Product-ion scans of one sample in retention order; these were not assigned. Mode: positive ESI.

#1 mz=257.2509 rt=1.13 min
236.9466 100
234.9471 64
218.9333 69
216.9348 54
213.9299 36
200.9298 72
198.9147 35
194.9050 44
180.0015 41
155.9929 38
155.9159 55
134.9354 40
124.9745 47
91.0518 36

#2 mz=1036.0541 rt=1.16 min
995.4647 19
972.6418 39
945.9988 18
945.4728 33
944.9752 30
944.7330 32
943.9861 100
935.7920 54
880.5880 27
713.7675 24
527.9830 18
196.9486 43
149.9589 30
140.0685 18

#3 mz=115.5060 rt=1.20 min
97.9907 100

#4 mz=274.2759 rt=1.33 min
253.9170 48
248.9373 53
240.9160 43
234.9491 95
230.9374 35
226.9184 39
217.9469 40
216.9370 38
210.9303 43
198.9312 74
194.9078 100
166.9218 35
162.9397 35
152.9543 35

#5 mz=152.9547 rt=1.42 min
152.9535 54
142.9953 18
135.9428 15
134.9434 100
123.0827 15
118.9238 14
116.9301 52
113.9641 24

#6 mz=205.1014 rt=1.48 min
193.9510 57
184.9710 58
174.9847 92
166.9584 56
165.9775 57
159.0875 55
156.9707 65
147.0769 59
146.0585 93
143.9952 100
140.9785 52
136.9436 60
132.9489 64
103.9739 59

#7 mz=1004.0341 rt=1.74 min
990.6940 16
948.6793 12
944.9988 69
944.0049 100
886.4519 37
821.9899 45
768.3732 59
767.6566 46
659.6855 26

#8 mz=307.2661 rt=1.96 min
298.8671 36
267.9149 52
263.8993 100
244.9370 40
243.9109 34
237.9005 38
237.8759 70
228.8824 49
225.9012 56
215.9071 39
212.9190 42
208.9414 37
180.9529 46
97.9907 36

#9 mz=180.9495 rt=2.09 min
179.0650 44
164.9775 36
152.9478 100
151.1037 40
134.9380 36
133.1006 33
131.9991 42
123.0059 41
117.0166 38
115.9840 30
106.9613 52
104.0066 35
97.9674 36
62.0391 32

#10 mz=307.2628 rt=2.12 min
298.8811 43
282.9049 29
281.9189 43
265.9087 32
263.9042 69
245.8947 73
229.8779 36
227.8796 100
226.9189 36
222.9307 31
198.9188 28
180.9905 34
130.9978 30
49.9932 42

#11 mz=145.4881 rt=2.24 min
142.9864 93
134.9768 40
134.9477 41
134.0518 45
133.9797 80
124.9729 100
116.9284 37
115.9671 72
106.9636 92
100.9520 34
97.9924 46
97.9570 78
88.9798 48
88.9497 35

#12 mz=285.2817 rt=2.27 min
269.9227 62
261.9118 100
248.9434 47
246.9141 50
240.8819 39
234.8939 50
226.9063 55
216.9425 40
194.9104 59
168.9210 39
157.9215 48
134.9422 44
134.1071 43
130.9998 57

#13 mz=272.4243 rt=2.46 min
269.9133 88
260.9185 83
251.9151 82
244.9370 69
242.9271 100
234.9599 85
230.9301 80
228.9406 74
228.8853 69
213.9301 80
187.9188 62
170.9287 88
132.0058 83
127.0061 63

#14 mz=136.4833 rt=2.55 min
134.9446 98
133.9806 60
128.9546 40
124.9701 100
121.0875 13
121.0350 36
117.9326 31
116.9307 31
102.0181 25
98.9973 51
80.9056 50

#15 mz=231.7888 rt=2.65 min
216.9326 100
203.0776 84
198.9353 67
191.9480 62
178.0031 77
172.1112 65
156.0973 58
151.1522 84
137.0553 65
130.0115 59
124.0689 65
117.0594 80
113.0170 68
110.0741 58

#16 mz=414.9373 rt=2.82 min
336.8855 51
335.8714 56
329.3892 68
292.1960 54
289.7904 70
279.8849 65
243.1409 49
227.1762 63
185.1675 100
176.0633 50
173.1251 53
157.0928 52
153.1025 49
120.0893 59

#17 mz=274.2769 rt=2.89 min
262.9301 43
241.1045 43
235.9898 43
234.9499 100
216.9425 66
213.0581 48
200.9264 52
198.9341 58
197.9267 43
188.8578 43
173.0676 49
158.9330 44
134.9423 55
120.0806 53

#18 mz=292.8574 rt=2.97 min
266.9573 34
256.1627 38
253.1696 47
231.0205 31
230.9268 31
223.1084 34
222.9302 34
214.7801 37
202.1078 40
177.0199 33
170.9285 36
152.9490 36
134.9422 100
110.0712 44

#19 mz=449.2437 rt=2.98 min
380.3537 37
358.1431 34
349.8468 34
348.8617 35
344.4106 41
330.0462 37
266.1552 41
226.1220 39
219.1473 39
217.1359 34
203.1001 100
166.0440 32
127.0911 33
120.0800 91

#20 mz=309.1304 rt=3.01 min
290.8850 52
276.9015 55
258.9077 62
252.9102 44
229.8822 44
205.9275 55
204.8956 43
190.0321 100
178.0305 54
176.9405 43
152.9548 43
120.0827 47
117.0120 57
97.9886 41

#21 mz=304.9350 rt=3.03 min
270.8979 35
253.9174 41
252.9172 39
245.9279 38
237.8777 34
231.0813 44
226.9008 44
223.0405 40
194.9107 100
184.0671 51
166.9991 35
136.0654 38
123.0499 36
112.9939 42

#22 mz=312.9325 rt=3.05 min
312.9316 61
294.9151 71
290.8889 65
276.9027 100
251.0856 29
232.9354 29
184.9317 29
159.0862 36
131.0069 31
130.0933 31
129.9459 32
125.0792 37
112.0887 34
78.9745 31

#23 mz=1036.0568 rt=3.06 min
959.5862 29
944.0385 26
943.9927 100
935.5679 23
910.6891 37
901.6364 10
894.6148 47
791.5819 44
97.0107 27

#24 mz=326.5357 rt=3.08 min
304.1718 41
284.1241 59
281.9486 41
271.9102 48
260.9634 38
243.1348 42
226.9036 46
213.0930 38
183.1459 50
171.0639 39
156.0798 70
137.0797 37
129.0979 58
124.0865 100

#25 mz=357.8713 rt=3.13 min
347.8601 35
290.9534 45
274.1057 47
271.9170 49
267.9109 47
260.9187 47
247.8938 35
247.1506 35
226.1679 37
185.0913 37
156.0776 36
129.0988 100
124.0891 36
120.0807 34

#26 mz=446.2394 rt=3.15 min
399.9177 45
370.1221 54
366.8691 46
354.8995 47
346.1747 53
305.9406 47
301.1516 47
299.9034 77
294.0969 61
264.8791 45
262.9146 56
185.1619 100
155.0805 54
120.0787 51

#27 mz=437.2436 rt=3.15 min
391.1231 73
357.0422 67
355.1318 73
342.8889 100
334.8742 72
330.3943 78
296.1539 80
268.0544 77
261.9190 73
229.1356 90
212.0987 75
178.1362 68
155.1152 65
136.0748 67

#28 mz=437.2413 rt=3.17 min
396.8923 100
392.2304 68
380.8747 53
376.8600 52
329.8845 66
313.1806 95
304.8564 55
244.0788 49
220.1008 54
211.1669 52
198.0977 59
129.0226 55
115.0263 52
110.0741 48

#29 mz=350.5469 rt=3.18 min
320.9008 50
317.0148 49
312.9202 48
306.0900 48
291.8974 49
270.3320 54
227.1105 59
205.1125 49
200.1381 55
199.1798 100
196.0594 50
155.0829 48
129.1007 87
110.0764 68

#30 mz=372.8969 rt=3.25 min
355.8795 47
354.8769 100
350.8976 55
330.3976 47
329.8808 47
295.1106 47
292.8837 58
282.9818 54
281.1179 50
272.8855 54
267.1432 47
239.9265 55
224.7399 58
149.0107 49

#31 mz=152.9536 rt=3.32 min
152.9507 97
134.9400 26
116.9326 100
100.9542 26
71.9513 40
64.0286 39

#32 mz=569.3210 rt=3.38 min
567.7770 75
444.7700 98
421.7699 89
400.9122 89
380.9249 77
360.0434 71
349.0742 100
279.1770 79
238.1183 86
236.1765 96
225.1008 80
206.0906 82
148.0532 73
129.1016 89

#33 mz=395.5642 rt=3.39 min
377.9016 100
369.2230 48
356.1566 60
347.0444 66
344.2083 48
338.1759 47
312.9094 51
292.3494 46
274.1494 52
263.1046 46
227.1176 52
129.1002 55
107.9065 53
96.1019 47

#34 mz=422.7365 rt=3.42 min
421.1205 86
414.1661 78
365.8712 91
352.3370 100
348.8549 90
339.2118 81
312.1815 74
291.8904 78
232.1135 78
197.1274 83
178.0245 69
163.1456 78
157.0956 72
106.0469 88

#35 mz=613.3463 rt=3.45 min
613.3436 100
588.2234 28
574.8132 27
552.8110 29
498.8152 28
497.4479 27
485.8012 31
391.8563 24
340.1137 23
287.1695 22
282.1795 23
262.9177 23
246.0248 27
216.0943 28

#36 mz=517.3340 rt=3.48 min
477.8027 18
396.8445 15
368.8599 17
364.8295 21
321.1786 16
296.1637 16
287.2005 23
286.1898 70
216.1194 17
215.1162 100
174.0661 17
159.8597 17
130.0638 28
129.1067 17

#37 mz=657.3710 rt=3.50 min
657.3657 100
593.3519 33
584.0573 36
576.2820 33
551.2867 48
530.7791 38
516.7684 58
481.6840 43
370.0792 47
366.9750 38
341.1778 38
296.0506 43
252.0949 32
245.1050 33

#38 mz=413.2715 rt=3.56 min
405.4774 53
379.8662 55
370.8855 100
369.8732 57
332.2151 71
314.2093 46
306.1353 46
287.1359 65
274.8924 52
214.9147 47
197.0131 46
168.0625 48
152.1151 44
119.0998 48

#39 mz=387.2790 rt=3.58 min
371.8841 42
328.9134 38
308.9395 37
291.9245 43
283.8524 43
279.1439 41
273.8556 37
267.0944 43
254.8819 44
223.1505 42
205.1285 100
193.9458 48
178.1201 87
170.0589 38

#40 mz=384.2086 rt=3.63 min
384.2065 100
369.8882 29
367.1620 26
359.8773 30
354.6518 27
331.2114 29
330.9255 28
323.8719 30
321.9633 27
316.2112 35
301.8695 29
288.9483 38
189.0986 26
159.0285 31

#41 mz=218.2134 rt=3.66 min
218.2112 100
204.9046 51
200.2046 48
174.9726 46
174.0294 48
166.9273 48
164.8752 48
138.9528 48
130.0117 52
117.0768 50
115.9797 44
106.0865 51
102.0903 51
100.0809 50

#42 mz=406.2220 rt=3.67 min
406.2200 100
404.3406 22
403.7139 31
396.0329 22
367.1584 26
364.9095 22
347.9085 22
341.2334 21
340.8771 21
329.8737 25
311.8971 38
307.8882 31
277.8922 26
232.9355 24

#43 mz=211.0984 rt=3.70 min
206.8967 46
194.9082 60
163.9699 50
146.0274 45
142.9814 47
134.9819 54
133.9813 100
132.9537 42
127.9472 44
124.9703 55
110.9798 51
106.9521 40
88.9519 85
78.0845 56

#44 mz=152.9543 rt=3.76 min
152.9511 84
134.9438 71
118.9325 32
116.9308 100

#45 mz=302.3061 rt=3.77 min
287.1353 47
263.8994 100
256.1054 39
251.9118 49
244.9367 30
242.0380 39
231.9344 34
224.9065 48
209.9428 39
203.9089 40
194.9064 32
182.9783 36
161.9561 35
142.1238 45

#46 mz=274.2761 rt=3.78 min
274.2728 50
269.9131 25
256.2647 36
248.9405 25
239.9538 24
234.9511 100
216.9414 39
198.9316 42
194.9078 25
181.0945 29
175.0013 25
118.0621 27
106.0733 30
91.0536 23

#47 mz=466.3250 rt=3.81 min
446.8398 51
415.7092 44
374.8389 100
370.8823 63
302.1457 45
295.2058 47
292.8662 49
260.9055 55
242.1649 46
185.1317 43
183.1183 43
133.0934 43
100.1225 55
95.0867 45

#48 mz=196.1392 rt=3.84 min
192.9795 22
182.9570 28
174.9790 63
174.0083 27
172.9709 23
162.9373 22
157.9598 25
156.9665 35
139.9579 22
138.9621 100
134.9421 22
120.9528 25
118.9391 31
109.0728 25

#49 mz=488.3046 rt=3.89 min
488.3078 100
429.8556 33
405.3172 37
388.9129 39
387.8664 56
386.3832 44
368.8836 36
366.3472 36
357.8581 36
350.8641 34
325.8474 45
215.9248 40
214.9177 42
120.0851 34

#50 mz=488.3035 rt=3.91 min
488.2976 100
473.2704 19
470.2832 26
430.8538 18
429.8346 19
426.2012 21
422.8203 22
419.2412 21
416.8703 19
410.8737 21
380.8512 19
354.8728 21
349.1522 29
268.1322 20

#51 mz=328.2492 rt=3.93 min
328.2455 100
323.1239 16
316.2180 19
286.9602 21
280.1147 16
250.9121 18
248.9318 22
246.8925 18
235.0771 23
224.9096 19
214.1133 22
193.9483 17
174.0345 17
163.9646 16

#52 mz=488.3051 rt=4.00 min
488.2984 91
486.2656 52
474.2097 38
446.8613 100
443.0015 41
430.9156 46
429.0514 41
428.8585 71
424.8513 48
371.1707 41
332.8604 55
331.2077 39
324.8461 41
240.9132 36

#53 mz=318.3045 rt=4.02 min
300.2941 19
261.9315 21
257.2662 26
257.0711 17
256.2604 100
252.9137 22
239.8740 19
232.9353 17
231.9468 18
212.9126 18
210.8922 17
184.1076 20
158.7978 17
151.1206 19

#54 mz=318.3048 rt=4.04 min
300.2991 41
296.9171 26
262.9238 22
258.2682 18
257.2703 38
256.2615 100
252.0539 23
235.9379 32
230.9260 18
156.1371 22
135.9447 20
106.0881 20
102.0912 38
101.0461 25

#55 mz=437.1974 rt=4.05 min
437.1947 100
369.8803 30
360.8815 27
351.8181 27
346.2443 32
344.8468 40
342.8777 24
336.9113 24
318.1132 35
313.8986 29
302.8966 33
286.8524 25
286.3002 29
99.0230 24

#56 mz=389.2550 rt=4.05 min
389.2524 100
372.9276 35
359.8318 38
355.8917 29
354.8913 36
336.9153 30
328.8845 33
319.8716 37
304.8902 35
291.9106 38
272.1858 34
262.8787 40
231.8922 31
149.0178 53

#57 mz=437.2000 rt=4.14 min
432.4815 95
384.8671 77
380.8586 81
378.8750 68
354.8688 68
349.8435 100
339.3910 100
332.8602 84
332.2798 82
323.1633 82
306.3610 85
262.9141 90
231.0569 71
146.1089 95

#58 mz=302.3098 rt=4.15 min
302.3075 52
284.3113 38
263.9019 91
260.8863 32
245.9184 42
226.0266 42
206.8849 100
198.1310 38
194.9107 50
192.0997 31
177.1550 41
166.0596 35
160.1037 45
106.0898 36

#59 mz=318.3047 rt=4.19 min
300.9020 17
294.8912 18
271.9557 17
258.9043 18
257.2630 30
256.2617 100
231.9039 16
230.9296 16
228.9993 21
204.9780 17
145.1079 18
130.0476 17
104.0956 15
102.0883 17

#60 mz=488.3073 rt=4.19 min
488.3006 100
470.2992 31
428.8562 31
416.8287 25
390.3526 17
388.8882 17
374.8615 18
368.9012 17
356.1245 17
350.8795 17
341.8021 20
281.8947 24
197.1214 17
102.0621 22

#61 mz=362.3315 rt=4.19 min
342.2435 29
341.2332 29
320.8857 44
313.2078 33
300.2895 100
290.1119 28
270.2855 27
269.8997 38
256.2599 38
194.1558 32
146.1195 31
128.9973 31
102.0903 33
68.1002 28

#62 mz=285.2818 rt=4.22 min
269.9201 74
269.0868 58
254.8909 43
251.8989 51
236.9102 48
234.9464 100
216.9366 74
210.1041 51
191.9386 52
182.0190 44
161.0966 48
143.9482 52
135.0947 46
112.9218 49

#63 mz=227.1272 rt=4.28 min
197.9966 39
174.9851 100
166.9557 43
160.0230 43
156.9761 69
152.1049 39
138.9627 74
134.9515 43
120.9520 52
119.9628 45
106.9663 53
97.9925 40
96.8559 45
72.9959 43

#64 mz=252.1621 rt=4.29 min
236.9507 38
235.9484 25
234.9487 100
216.9399 99
200.9222 22
198.9281 42
191.0177 21
181.9547 19
173.9688 24
157.0106 22
154.9562 23
134.9446 21
134.0450 20
130.0182 25

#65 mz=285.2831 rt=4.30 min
270.3020 45
268.9206 49
264.9269 56
260.9118 100
258.9525 50
242.8958 42
234.9458 47
216.9338 43
197.0489 45
188.9124 36
173.0858 50
106.0940 52
92.0585 44
88.0760 50

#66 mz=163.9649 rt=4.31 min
149.1198 26
133.9737 11
131.0409 40
124.9723 70
124.0778 33
121.0240 16
120.9408 37
119.0584 24
116.9377 31
115.9709 100
115.0539 46
104.0084 47
97.9551 49

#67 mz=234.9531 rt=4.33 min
234.9522 100
216.9422 36
213.0901 33
209.9545 43
200.9440 46
198.9325 36
189.9692 39
186.9276 38
172.1008 32
171.0379 37
160.9403 34
158.9882 31
131.0068 31
107.0816 35

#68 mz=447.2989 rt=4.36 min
447.2960 100
386.8014 24
381.8495 21
370.8951 22
369.8654 28
355.9228 19
323.0134 22
313.3213 23
305.8846 29
277.1039 20
260.9122 24
243.9389 19
210.0007 20
140.0733 33

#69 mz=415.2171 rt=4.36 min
395.0715 50
382.8451 44
379.1646 41
378.8665 38
375.8528 46
369.8998 37
365.8637 47
357.8654 42
356.8502 41
356.3445 51
348.0901 41
346.6630 50
120.0873 58
119.0852 100

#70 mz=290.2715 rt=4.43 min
290.2758 32
263.9182 40
242.2455 81
229.2442 40
228.2284 100
224.9038 33
223.1533 33
215.0633 30
196.9431 43
184.2074 48
166.9785 41
162.9424 31
152.9525 35
145.0986 31

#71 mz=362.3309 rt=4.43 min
354.8765 23
320.8934 24
318.9191 30
301.2909 24
300.8914 27
300.2866 100
299.8995 30
287.9383 37
269.9134 26
256.2621 100
254.0568 28
201.1014 27
146.1210 26
112.0866 29

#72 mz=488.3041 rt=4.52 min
488.2975 100
470.2815 14
448.8476 6
446.8620 7
428.8555 14
414.2781 5
413.2625 6
412.8511 6
399.3005 6
360.7189 6
351.8888 5
331.1133 7
257.1123 5
176.0448 5

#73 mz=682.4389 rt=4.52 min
661.4701 10
577.1846 10
554.8134 10
543.4921 9
439.1975 15
438.1976 16
437.8961 9
437.8503 10
437.1933 100
425.0518 11
336.9513 9
268.2362 10
196.9318 10
140.1485 10

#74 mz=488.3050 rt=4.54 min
488.2978 100
483.0079 6
472.2895 8
470.2881 17
446.8445 5
441.0195 6
428.2649 5
419.4855 5
413.2934 6
413.0819 6
412.8192 6
347.0666 5
342.2443 6
335.8208 6

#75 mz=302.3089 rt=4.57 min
284.2932 55
265.9125 63
258.2826 54
240.2700 52
236.9015 59
231.9984 54
226.1196 57
212.9191 100
195.9090 72
194.1092 68
163.0771 67
119.1128 54
106.0868 61
102.0885 60

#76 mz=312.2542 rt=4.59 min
312.2507 60
294.9163 59
283.8859 35
276.9052 100
258.8910 37
237.2077 34
232.9324 40
231.8954 27
224.8920 37
222.1169 26
214.9088 27
179.0477 26
158.9256 26
157.0781 28

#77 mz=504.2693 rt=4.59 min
504.2622 100
486.2482 52
483.1655 41
444.7869 45
437.1895 40
431.0067 42
384.0564 41
380.8435 41
370.8781 76
324.3446 41
299.9135 83
288.9349 56
288.0295 41
235.1293 43

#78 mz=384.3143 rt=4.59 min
368.8257 74
366.2763 76
355.8778 82
346.1151 78
331.2129 82
328.8809 80
324.2264 78
313.2099 80
311.2019 86
295.1071 80
290.8889 70
250.9313 68
244.8033 94
110.9273 100

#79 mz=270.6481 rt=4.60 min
256.2630 100
255.1360 39
226.1046 39
222.1355 42
220.9306 42
214.8068 55
209.1859 38
202.9872 38
170.0848 52
167.0994 43
159.8447 38
137.0974 42
134.9402 39
126.0263 38

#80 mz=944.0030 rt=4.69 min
857.2673 62
848.1198 49
839.1136 44
829.0154 67
803.1466 39
793.1166 100
789.8991 53
785.0767 42
761.4278 50
743.6518 41
688.6888 52
518.4935 49
466.3001 50
424.2616 44

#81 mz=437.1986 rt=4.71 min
437.1937 100
420.8388 10
397.3754 12
394.8345 10
378.8584 12
350.8152 11
344.0937 12
336.8492 17
328.3145 11
321.9666 13
315.8928 14
304.1267 11
303.1316 14
280.9442 12

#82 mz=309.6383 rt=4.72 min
294.9180 100
276.9073 32
275.0283 38
267.9106 30
263.1367 32
253.1404 34
244.0630 36
236.0204 33
231.0993 34
223.9294 31
174.9856 30
163.1100 30
113.9833 32
49.0234 30

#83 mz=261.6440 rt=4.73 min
254.9578 77
236.9427 84
235.1229 100
221.1206 79
212.0918 75
203.0947 77
197.1053 73
185.0965 77
179.0811 82
158.0641 81
146.0368 74
131.9953 81
105.0772 84
98.0595 79

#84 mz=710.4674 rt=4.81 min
591.2134 6
589.2177 6
567.2420 7
518.0905 11
460.8571 7
439.1996 7
438.8548 7
438.1981 17
437.8970 7
437.1910 100
436.8778 6
363.0958 7
352.0798 8
275.7284 6

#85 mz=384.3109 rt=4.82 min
384.3070 100
369.1469 29
362.8987 27
315.0101 26
299.9033 26
292.9076 46
284.2984 31
248.9347 27
243.0793 28
237.0945 72
230.9606 30
208.0312 30
170.8250 27
168.9403 26

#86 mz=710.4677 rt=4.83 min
633.7977 7
615.2467 10
597.4103 9
544.7646 8
539.9057 7
477.8121 8
447.9136 7
439.1961 15
438.1948 46
437.1929 100
291.9350 6
283.1929 6
194.0983 7
122.0372 7

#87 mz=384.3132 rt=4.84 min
368.9292 76
341.2490 68
323.9760 75
321.9529 78
321.2111 73
310.8690 68
307.1698 98
301.1136 95
300.8962 100
290.8994 88
223.9268 92
217.1219 73
197.0215 69
109.9680 85

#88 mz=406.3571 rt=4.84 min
369.8734 26
344.3209 36
337.3720 21
334.9070 21
318.8556 19
317.9044 19
312.8253 24
312.3858 21
300.2868 100
297.2262 20
296.2591 32
290.8858 23
195.0721 22
114.0897 21

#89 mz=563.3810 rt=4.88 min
563.3750 100
547.3192 37
546.3339 37
444.8279 37
395.4583 60
388.0534 34
373.3960 40
330.8489 43
288.9208 41
260.9085 35
240.0955 47
232.9350 51
186.0799 35
131.9691 38

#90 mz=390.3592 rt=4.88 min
390.3569 100
372.3430 22
368.9968 24
365.9352 20
354.8834 40
332.8453 23
329.3224 22
328.8802 26
328.3209 33
322.9020 25
311.9175 30
302.8270 19
205.0692 26
167.0245 32

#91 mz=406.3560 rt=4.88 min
368.3247 35
344.3169 32
343.8867 44
335.8967 30
325.8752 27
301.8826 28
301.2905 38
300.2908 100
297.8943 28
296.2587 55
293.9801 27
293.1043 29
189.0818 29
132.0970 29

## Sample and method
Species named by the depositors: Bryozoan and Tunicates
Acquired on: maXis
Study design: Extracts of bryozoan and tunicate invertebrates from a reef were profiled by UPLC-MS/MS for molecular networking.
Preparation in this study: Invertebrate extracts analysed by UPLC-MS/MS on a maXis instrument.
Sample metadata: material: invertebrate extract (bryozoan or tunicate); method: UPLC-MS/MS, maXis
Data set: Moorea Reef Invertebrate Interactions UPLC MS/MS
Repository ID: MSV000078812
